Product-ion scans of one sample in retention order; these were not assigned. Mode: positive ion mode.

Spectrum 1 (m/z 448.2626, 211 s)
89.0593 100
133.0856 78
439.2523 47
177.1132 45
210.1150 39
188.1039 31
166.0911 28
439.7528 26
144.0766 25
232.1294 22
254.1460 15
440.2592 10
276.1520 10
437.2762 10
277.0986 9
87.0408 8
180.0998 8
395.2279 7

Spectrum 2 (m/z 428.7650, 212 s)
89.0591 100
133.0854 93
177.1128 46
155.0987 22
102.0660 20
199.1232 16
221.1351 14
124.0789 12
80.0542 12
134.0899 9
265.1654 8
222.1406 6
146.0927 6
243.1573 5
168.1052 4
175.0960 4
111.0725 4
107.0684 3

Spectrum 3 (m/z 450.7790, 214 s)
133.0858 100
89.0590 81
177.1125 42
199.1292 28
155.1001 22
124.0800 19
221.1413 19
102.0680 14
87.0452 12
193.0488 11
80.0535 8
265.1629 7
90.0614 6
375.1262 5
134.0925 5
168.1068 5
448.2350 4
164.1083 4

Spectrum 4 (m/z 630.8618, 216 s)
622.3533 100
622.8500 66
133.0850 57
89.0608 44
177.1127 32
619.8826 27
481.2632 22
343.1686 18
393.2069 17
217.1075 16
611.8511 15
623.3539 15
305.1589 14
221.1400 13
287.1521 13
620.3645 13
437.2316 11
611.3514 10

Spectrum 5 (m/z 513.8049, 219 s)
133.0849 100
89.0599 94
505.2983 69
188.1023 61
177.1123 48
210.1146 43
221.1390 42
505.7921 36
166.0902 35
276.1583 35
124.0831 27
254.1416 25
144.0788 23
265.1643 21
232.1278 19
502.8168 18
503.3209 16
506.2942 15

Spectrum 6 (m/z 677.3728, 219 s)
677.3677 100
674.3568 30
674.8750 27
666.3750 22
89.0589 16
666.8727 16
675.3734 14
133.0867 11
177.1105 10
349.1836 8
305.1561 6
175.0964 6
667.3697 5
251.0788 5
261.1291 5
675.8530 4
303.1411 4
644.3582 4

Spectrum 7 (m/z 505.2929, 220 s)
133.0851 100
89.0592 92
177.1121 71
166.0915 40
221.1368 29
188.1024 28
210.1156 27
232.1302 20
144.0753 17
155.0970 14
131.0691 13
254.1433 13
199.1247 12
134.0892 11
276.1580 11
309.1930 10
265.1646 9
503.3066 8

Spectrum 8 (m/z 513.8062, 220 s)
133.0856 100
89.0588 75
177.1120 49
513.8050 46
505.2889 38
232.1307 34
210.1179 34
505.7963 33
276.1564 31
166.0925 29
502.8186 27
254.1450 26
188.1017 26
503.3162 24
243.1533 24
144.0774 18
506.2946 16
342.1964 16

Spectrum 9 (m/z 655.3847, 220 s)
133.0844 100
655.3826 66
89.0605 63
341.1506 44
652.3431 33
177.1136 29
644.8652 29
195.1264 27
652.8717 24
415.2551 22
239.1471 18
319.1699 17
175.0977 16
331.1760 16
87.0451 16
371.2280 16
375.2018 16
481.2629 16

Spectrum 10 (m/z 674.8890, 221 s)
133.0846 100
89.0597 81
666.3768 43
177.1122 35
666.8736 28
87.0424 22
667.3767 15
221.1360 15
655.9075 14
90.0633 11
375.1986 11
239.1437 11
371.2226 11
656.3979 10
655.3765 10
644.8693 9
122.0661 9
370.1818 9

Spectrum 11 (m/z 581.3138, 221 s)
581.3157 100
133.0839 9
89.0616 6
239.1424 4
303.1393 4
217.0987 4
353.2180 4
577.2233 3
124.0765 3
516.7750 3
559.8529 3
331.8700 3
453.7093 3
538.7988 3
164.1057 3
418.1687 3
525.3077 3
562.2380 3

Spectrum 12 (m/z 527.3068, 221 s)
133.0858 100
89.0590 95
177.1127 39
232.1285 33
188.1039 22
210.1161 22
221.1361 20
144.0780 19
166.0903 18
525.2903 16
199.1246 14
243.1501 12
527.2991 10
276.1565 9
254.1461 7
252.1640 7
287.1806 7
131.0698 7

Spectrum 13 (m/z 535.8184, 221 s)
89.0595 100
527.3077 91
133.0854 53
177.1128 44
188.1032 38
535.8213 34
527.8107 32
144.0771 24
232.1322 23
276.1502 22
193.0493 21
166.0896 18
210.1172 17
221.1364 17
524.8244 17
519.2423 14
533.3362 12
533.8393 10

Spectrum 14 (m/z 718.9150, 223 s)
133.0857 100
718.9126 83
89.0596 59
710.3962 53
177.1122 40
710.8956 39
711.4053 31
707.9294 27
277.0950 27
349.1812 21
699.9164 20
233.0740 16
393.2115 16
437.2316 16
327.1997 14
155.0746 14
525.2812 14
195.1202 13

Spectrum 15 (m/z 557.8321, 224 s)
557.8329 100
549.3212 85
133.0849 82
89.0588 69
546.8469 43
177.1114 36
549.8163 35
144.0781 30
254.1438 26
232.1317 21
547.3458 18
555.8530 16
555.2031 15
166.0906 15
188.1064 14
555.3505 14
210.1166 14
265.1615 13

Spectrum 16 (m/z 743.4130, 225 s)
743.4056 100
740.9178 28
133.0869 23
732.4020 20
740.4043 20
741.4286 18
732.9146 15
89.0597 13
437.2362 13
481.2623 10
393.2093 8
87.0450 8
177.1149 8
199.0954 8
309.1964 7
525.2902 7
221.1423 6
134.0874 5

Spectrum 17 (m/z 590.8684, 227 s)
133.0857 100
89.0597 64
177.1134 46
589.3181 35
221.1395 20
144.0783 18
243.1541 18
232.1310 15
265.1632 12
590.8621 11
353.2211 9
254.1403 7
180.1052 7
210.1163 7
209.9408 6
276.1598 6
230.1542 6
90.0646 6

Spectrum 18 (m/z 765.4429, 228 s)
89.0594 100
133.0858 86
177.1127 78
762.9504 56
754.9363 51
763.9342 47
763.4387 41
762.4062 31
755.4357 27
754.4254 27
180.1043 23
481.2668 18
437.2343 18
349.1784 17
514.2932 16
87.0411 16
701.4097 15
303.1164 15

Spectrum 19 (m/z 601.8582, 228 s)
133.0847 100
601.8604 72
89.0585 62
177.1119 40
593.3486 39
254.1433 30
188.1056 24
144.0791 22
210.1167 22
599.3729 18
594.3420 17
591.3625 15
593.8392 15
599.8821 14
221.1409 13
590.8677 13
232.1259 12
117.0908 11

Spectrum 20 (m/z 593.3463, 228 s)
89.0587 100
133.0855 80
177.1102 57
210.1153 43
221.1386 29
593.3506 27
87.0427 21
353.2191 21
254.1449 20
166.0905 17
590.8765 15
591.3785 14
589.8124 14
146.0930 13
559.9501 12
574.6382 10
397.2528 10
104.0429 9

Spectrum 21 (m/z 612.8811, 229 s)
133.0857 100
89.0584 63
177.1141 60
611.3286 45
254.1417 31
188.1011 23
87.0435 18
210.1154 15
221.1389 14
144.0763 14
468.2491 13
166.0900 12
469.2523 12
243.1528 12
609.8494 12
232.1307 11
327.2065 10
223.1463 10

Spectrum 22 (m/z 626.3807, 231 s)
623.0316 100
624.0340 27
133.0854 19
89.0585 15
177.1116 15
221.1398 10
199.1261 9
541.0068 6
624.3776 6
622.0280 4
615.3588 4
265.1660 4
623.8768 4
243.1518 3
155.1011 3
624.8711 3
245.9402 3

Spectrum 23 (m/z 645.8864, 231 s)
645.8892 100
133.0843 84
89.0579 57
637.3725 43
177.1115 39
637.8734 37
643.4103 36
643.9081 35
635.3978 30
144.0795 29
644.0081 29
232.1303 24
87.0445 18
634.8946 17
243.1264 14
320.1855 13
626.8854 13
178.1134 13

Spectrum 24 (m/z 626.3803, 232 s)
623.0317 100
624.0328 33
177.1125 16
133.0844 15
89.0586 15
199.1266 9
622.0339 6
221.1363 6
265.1641 6
102.0680 4
289.9450 4
541.0059 4
394.9720 4
623.8818 4
243.1535 4

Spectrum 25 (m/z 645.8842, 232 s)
645.8855 100
133.0858 94
637.3729 70
89.0586 66
177.1118 64
644.0145 30
634.8981 28
643.9082 23
199.1252 20
637.8734 19
265.1647 18
221.1368 16
188.1016 16
643.4131 16
638.3824 14
638.8799 13
643.2465 13
178.1126 13

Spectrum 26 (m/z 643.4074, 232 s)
643.4116 100
133.0851 81
89.0595 71
177.1114 69
634.9055 51
637.3660 43
635.3630 29
637.8741 28
317.7056 25
87.0415 23
641.2870 23
166.0957 23
561.3368 22
144.0785 22
641.3301 22
195.0901 21
295.6857 21
298.1725 20

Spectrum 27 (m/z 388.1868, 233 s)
229.0963 100
184.0762 92
388.1858 83
183.0923 32
130.0643 18
315.1733 10
316.1754 10
159.0930 9
156.0780 8
212.0758 8
185.0773 7
371.1589 6
230.0781 5
213.1190 5
230.1004 5
131.0688 5
167.1234 4
158.0922 4

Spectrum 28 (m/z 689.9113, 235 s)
689.9130 100
133.0837 39
177.1123 33
687.9422 30
89.0603 29
687.4324 28
681.9082 19
678.9160 13
682.4247 13
144.0793 11
679.4213 11
611.3315 9
166.0927 8
295.2983 7
641.4932 7
681.3734 7
265.1603 7
658.0106 7

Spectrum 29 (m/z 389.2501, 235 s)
389.2508 100
229.0995 16
184.0778 15
315.1754 4
130.0622 3
144.0764 3
334.2629 3
319.1810 3
101.0582 3
185.0688 3
188.0693 3
327.1977 3
346.0334 3
387.2348 3
201.1365 3
176.8422 2
191.0917 2
238.9399 2

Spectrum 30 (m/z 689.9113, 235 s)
133.0858 100
89.0593 53
177.1130 53
265.1647 23
687.9372 20
87.0424 18
166.0895 17
679.9252 16
168.1105 16
687.4362 15
199.1252 15
221.1415 14
678.9057 13
681.4217 10
232.1336 9
397.2553 9
363.0994 8
134.0877 8

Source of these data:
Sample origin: Homo sapiens
Instrument: maXis
Study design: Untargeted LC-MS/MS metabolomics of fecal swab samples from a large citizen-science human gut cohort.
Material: feces
Clinical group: unhealthy (not otherwise specified)
Extract: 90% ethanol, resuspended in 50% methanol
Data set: AmericanGut3K dataset
